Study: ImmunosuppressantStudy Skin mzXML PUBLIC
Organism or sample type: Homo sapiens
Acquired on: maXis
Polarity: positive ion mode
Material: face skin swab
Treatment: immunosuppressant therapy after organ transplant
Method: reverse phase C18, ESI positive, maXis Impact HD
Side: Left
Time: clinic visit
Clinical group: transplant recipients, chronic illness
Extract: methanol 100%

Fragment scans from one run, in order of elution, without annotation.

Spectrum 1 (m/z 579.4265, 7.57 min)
579.4224	18
577.4014	27
377.2126	20
333.1895	34
312.2972	20
311.2945	51
221.1382	23
177.1131	72
133.0858	100
89.0596	65

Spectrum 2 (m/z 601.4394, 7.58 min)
421.2390	10
377.2108	15
333.1853	6
313.3055	8
312.2984	36
311.2928	100
188.1043	9
177.1132	10
133.0860	20
87.0446	6

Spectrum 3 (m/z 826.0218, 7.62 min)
826.0194	33
312.2968	33
311.2938	100
283.2613	8
221.1343	9
177.1136	8
144.0775	11
134.0899	8
133.0849	19
89.0589	8

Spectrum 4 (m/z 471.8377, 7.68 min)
201.1638	90
199.1465	50
185.1320	48
177.1115	57
173.1314	48
149.1323	51
137.1331	79
133.0846	86
95.0854	100
89.0593	75

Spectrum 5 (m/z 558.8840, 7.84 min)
349.2695	6
321.2393	7
312.2950	26
311.2932	100
263.1610	5
235.1290	6
233.1146	6
177.1140	6
133.0842	8
95.0855	6

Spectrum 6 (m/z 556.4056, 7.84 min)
377.2213	6
349.2723	10
323.2795	5
312.2951	21
311.2939	100
267.1560	6
177.1135	7
133.0878	7
111.1204	5
105.0731	8

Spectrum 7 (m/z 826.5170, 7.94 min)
826.5203	32
824.5341	13
823.5521	17
312.2963	16
311.2939	100
284.2640	16
283.2620	38
177.1102	13
133.0856	35
89.0581	16

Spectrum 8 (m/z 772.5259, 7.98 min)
421.2435	17
377.2138	31
333.1881	23
283.2624	28
283.1737	23
221.1385	30
188.1032	28
177.1117	64
133.0856	100
89.0602	48

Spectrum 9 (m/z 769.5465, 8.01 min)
421.2366	19
333.1861	23
311.2942	57
284.2646	26
283.2629	100
221.1364	23
177.1117	61
133.0871	79
124.0815	20
89.0591	52

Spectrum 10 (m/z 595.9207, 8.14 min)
569.3135	19
421.2408	19
377.2146	32
333.1885	19
283.1762	15
221.1381	24
177.1118	60
166.0907	13
133.0857	100
89.0596	61

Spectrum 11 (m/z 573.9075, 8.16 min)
569.3125	22
421.2403	19
377.2133	23
333.1870	19
283.1755	14
239.1471	10
221.1383	18
177.1119	64
133.0860	100
89.0596	43

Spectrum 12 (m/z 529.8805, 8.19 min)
525.2868	32
481.2607	16
421.2386	24
377.2139	37
333.1903	25
283.1754	12
221.1382	25
177.1122	66
133.0858	100
89.0597	52

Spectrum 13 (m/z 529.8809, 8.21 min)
525.2856	48
481.2618	19
421.2397	22
377.2131	34
333.1875	26
221.1379	29
177.1112	57
133.0862	100
89.0586	88
87.0430	20

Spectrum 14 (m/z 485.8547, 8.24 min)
481.2612	93
437.2327	51
421.2434	26
377.2118	39
333.1881	57
283.1697	27
233.1157	62
177.1117	90
133.0869	100
89.0611	71

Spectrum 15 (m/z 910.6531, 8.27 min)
910.6520	100
517.3790	3
321.2594	4
320.2586	17
312.2950	2
311.2942	5
284.2679	5
283.2627	11
133.0856	2
89.0609	3

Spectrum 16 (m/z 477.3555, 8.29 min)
477.3553	100
363.2064	2
320.2588	3
254.1166	3
193.0859	3
158.1610	3
151.1479	2
124.0404	6
103.9634	2
98.0714	3

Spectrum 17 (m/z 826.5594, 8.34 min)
823.6066	14
822.6015	17
635.3856	14
437.1966	12
311.2916	46
284.2648	13
283.2620	100
177.1093	21
133.0848	16
89.0607	12

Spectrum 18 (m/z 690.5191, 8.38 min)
690.5195	100
688.4518	1
687.4650	2
311.2954	1
284.2618	1
283.2619	2
227.1291	2
177.1118	2
125.0961	1
125.0572	1

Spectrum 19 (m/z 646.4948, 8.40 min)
646.4951	100
644.6368	1
347.2185	2
317.1721	2
311.2951	2
283.2593	1
227.1277	1

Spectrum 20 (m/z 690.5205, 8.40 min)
690.5161	100
688.4507	30
687.4456	58
333.1642	21
284.2693	27
283.2641	78
283.1736	20
209.1171	21
151.1137	25
89.0567	27

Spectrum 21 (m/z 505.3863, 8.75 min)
505.3857	100
503.4021	4
503.2827	5
445.3340	3
277.1658	3
161.0695	3
145.1020	3
141.1629	3
111.0427	3
101.0580	3

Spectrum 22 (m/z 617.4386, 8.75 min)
617.4389	100
615.4238	8
335.1831	5
334.1702	4
333.1684	23
332.1557	4
331.1512	7
261.1503	2
158.1210	2
124.0826	2

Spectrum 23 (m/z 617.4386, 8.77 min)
617.4379	100
615.4249	9
363.2185	5
335.1810	3
334.1719	5
333.1673	25
332.1512	4
331.1513	10
263.1235	2
173.1385	3

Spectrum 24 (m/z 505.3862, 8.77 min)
505.3849	100
503.3510	12
503.2831	7
319.8618	6
277.1758	6
237.0951	6
191.0685	6
165.0492	6
151.1431	7
97.0484	6

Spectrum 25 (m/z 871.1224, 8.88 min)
869.6101	53
737.5022	58
679.4634	39
561.4125	45
545.3668	46
505.3323	71
329.1588	40
233.1751	41
175.1324	74
117.0915	100

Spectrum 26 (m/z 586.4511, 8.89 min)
505.3376	6
413.3658	9
412.3663	44
411.3630	100
398.3484	11
397.3479	14
329.2091	11
319.1868	8
317.1756	15
301.1391	50

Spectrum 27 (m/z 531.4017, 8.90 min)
531.4011	30
529.3857	7
251.1288	8
249.1442	10
235.1251	10
234.1171	24
233.1147	100
223.1301	13
191.1346	7
123.0399	5

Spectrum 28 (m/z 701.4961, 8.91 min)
701.4938	100
699.4861	21
546.4213	14
545.4148	18
445.2639	11
419.2373	10
418.2298	21
417.2255	76
415.2087	17
261.1457	50

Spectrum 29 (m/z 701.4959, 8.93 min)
701.4960	100
699.4802	25
698.4929	7
545.4161	11
418.2268	12
417.2254	47
415.2096	10
347.2242	9
317.1756	12
261.1436	16

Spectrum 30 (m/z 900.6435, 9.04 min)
898.6658	34
737.4995	43
657.4585	32
619.4059	32
371.2418	31
291.2133	52
233.1739	64
175.1320	96
157.1255	36
117.0906	100

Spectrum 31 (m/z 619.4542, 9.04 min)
619.4539	100
617.5061	10
617.4341	26
558.0201	10
412.3666	10
395.3568	9
393.9708	10
335.1821	10
211.0952	14
151.1111	10

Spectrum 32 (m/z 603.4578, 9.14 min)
603.4579	39
601.4420	14
345.2066	5
320.1904	17
319.1871	100
318.1682	4
317.1752	10
313.2712	5
181.0830	4
151.1108	7

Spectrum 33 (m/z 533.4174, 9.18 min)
533.4165	100
531.3962	15
474.2737	8
282.2781	10
263.1635	9
217.1209	9
211.1210	8
124.0748	7
109.0642	9
81.0732	9

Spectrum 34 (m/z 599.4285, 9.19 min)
599.4269	17
486.3586	11
485.3596	15
445.3501	9
444.3516	30
443.3484	100
317.1694	13
315.1569	10
171.1037	12
137.0967	11

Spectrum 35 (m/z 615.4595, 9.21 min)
615.4592	25
613.4156	9
357.2085	7
334.2102	6
333.2045	25
331.1877	6
318.1743	18
317.1718	100
305.1723	6
173.1299	5

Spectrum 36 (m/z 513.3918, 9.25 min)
513.3901	100
259.1742	11
217.1167	12
202.0919	19
201.0888	85
196.1140	8
185.1526	13
143.0764	8
112.0512	10
109.0560	8

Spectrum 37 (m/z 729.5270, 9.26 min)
729.5270	100
727.5128	42
726.5919	16
573.4474	24
447.2726	23
445.2580	47
419.2429	24
417.2234	48
303.1552	17
261.1440	38

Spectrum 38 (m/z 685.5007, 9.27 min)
685.4985	29
683.5706	7
683.4835	24
431.2713	9
403.2442	9
402.2291	18
401.2291	100
399.2144	19
317.1729	9
261.1068	6

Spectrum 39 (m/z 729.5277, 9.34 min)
729.5272	100
727.5127	46
726.5939	12
449.2834	12
447.2737	14
445.2561	24
418.2287	12
417.2229	45
415.2146	16
261.1461	17

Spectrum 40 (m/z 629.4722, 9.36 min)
629.4735	43
627.4562	11
348.2281	6
347.2185	32
346.2058	7
345.2034	21
319.1787	6
318.1733	31
317.1721	100
315.1577	14

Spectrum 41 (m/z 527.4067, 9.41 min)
527.4050	100
525.4487	35
281.1514	7
243.1322	8
233.1124	8
217.1188	8
216.1067	12
215.1043	47
158.9708	7
148.1173	9

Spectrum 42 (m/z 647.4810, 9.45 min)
647.4830	100
645.4692	57
644.4844	7
363.2146	12
361.2356	19
309.2762	5
301.1665	7
253.2207	5
233.1740	5
150.0992	5

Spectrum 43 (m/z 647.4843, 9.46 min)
647.4847	100
645.4675	40
363.2133	19
362.2353	8
361.2332	36
361.1934	11
359.2181	12
321.1677	7
309.2771	10
251.1286	8

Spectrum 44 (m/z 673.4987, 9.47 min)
673.5020	100
671.4959	51
390.2339	15
389.2262	41
387.2100	26
361.2317	21
361.1985	32
345.2015	25
331.1862	16
283.2624	73

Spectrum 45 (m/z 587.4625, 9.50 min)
587.4633	17
585.4449	6
474.3118	5
329.2051	3
283.2636	3
276.1642	13
275.1620	100
273.1478	6
262.1496	4
261.1454	11

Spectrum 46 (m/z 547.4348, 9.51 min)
547.4343	19
265.1653	2
264.1655	16
263.1626	100

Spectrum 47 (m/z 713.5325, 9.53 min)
713.5342	60
711.5169	48
431.2742	22
429.2644	22
403.2428	19
402.2333	27
401.2301	100
399.2138	23
283.2642	21
151.1109	18

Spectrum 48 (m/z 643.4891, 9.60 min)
643.4853	32
359.2159	10
345.2044	11
333.2054	11
318.1762	20
317.1721	100
277.1781	27
189.1264	9
179.1068	11
149.0989	13

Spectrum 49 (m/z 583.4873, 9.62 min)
583.4890	100
409.2141	3
301.1809	3
262.2549	3
261.1433	2
193.1214	4
179.1454	3
147.1128	4
145.0768	3
95.0849	3

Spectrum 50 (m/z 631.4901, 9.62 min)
631.4885	21
629.4691	11
350.3069	17
347.2219	15
345.1989	15
320.1906	22
319.1860	100
307.1898	20
301.1767	8
283.2605	15

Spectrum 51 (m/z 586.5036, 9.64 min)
584.4924	92
584.3852	2
583.4897	100
583.3884	3
301.1685	2
291.1922	3
283.2633	7
261.1481	3
193.1213	8
149.0996	2

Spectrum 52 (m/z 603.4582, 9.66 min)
603.4573	13
601.4768	38
348.2244	5
347.2174	31
345.2054	5
263.1596	27
262.1491	24
261.1454	100
207.0990	6
149.1344	4

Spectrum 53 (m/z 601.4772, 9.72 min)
601.4779	37
347.2139	17
343.2260	9
290.1731	12
289.1724	24
275.1637	48
264.1669	10
263.1620	8
262.1504	28
261.1458	100

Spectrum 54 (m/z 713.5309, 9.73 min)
713.5304	82
711.5112	27
433.2904	16
432.2834	13
431.2780	37
429.2641	15
402.2315	38
401.2291	100
399.2140	14
311.2962	16

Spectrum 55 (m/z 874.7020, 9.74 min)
874.7009	100
872.6354	30
871.6345	25
616.4689	12
533.3291	11
487.3733	10
311.2947	17
307.2637	13
283.2644	11
191.1018	10

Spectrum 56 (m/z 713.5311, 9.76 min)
713.5315	61
711.5184	13
432.2766	7
431.2767	34
429.2628	15
402.2349	22
401.2298	100
399.2115	6
311.2919	15
283.2603	7

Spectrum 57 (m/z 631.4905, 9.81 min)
631.4889	27
629.4776	6
349.2203	3
348.2209	20
347.2191	100
345.2066	3
320.1907	5
319.1860	10
317.1720	4
179.1098	3

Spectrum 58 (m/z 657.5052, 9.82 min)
657.5007	40
655.4900	15
654.5347	8
362.2445	9
361.2332	18
345.2045	23
343.1860	8
318.1752	19
317.1726	100
309.2725	9

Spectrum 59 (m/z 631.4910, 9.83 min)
631.4940	21
629.4760	4
629.4364	4
348.2224	21
347.2194	100
345.2023	6
321.1989	3
320.1856	5
319.1867	9
181.0873	4

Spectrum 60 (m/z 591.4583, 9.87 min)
591.4557	100
589.4544	6
589.3464	8
588.5480	6
553.3784	6
409.1791	5
325.2042	6
306.1599	5
245.0744	6
203.0312	7

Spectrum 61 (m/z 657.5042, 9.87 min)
657.5045	36
655.4926	8
654.5367	5
439.3751	7
375.2512	7
347.2171	12
345.2023	11
318.1736	16
317.1719	100
315.1532	10

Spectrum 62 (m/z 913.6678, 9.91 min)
913.6706	100
911.6523	39
909.6331	15
771.5624	16
632.4183	12
631.4126	14
629.4000	21
600.4608	16
435.2686	17
193.1246	15
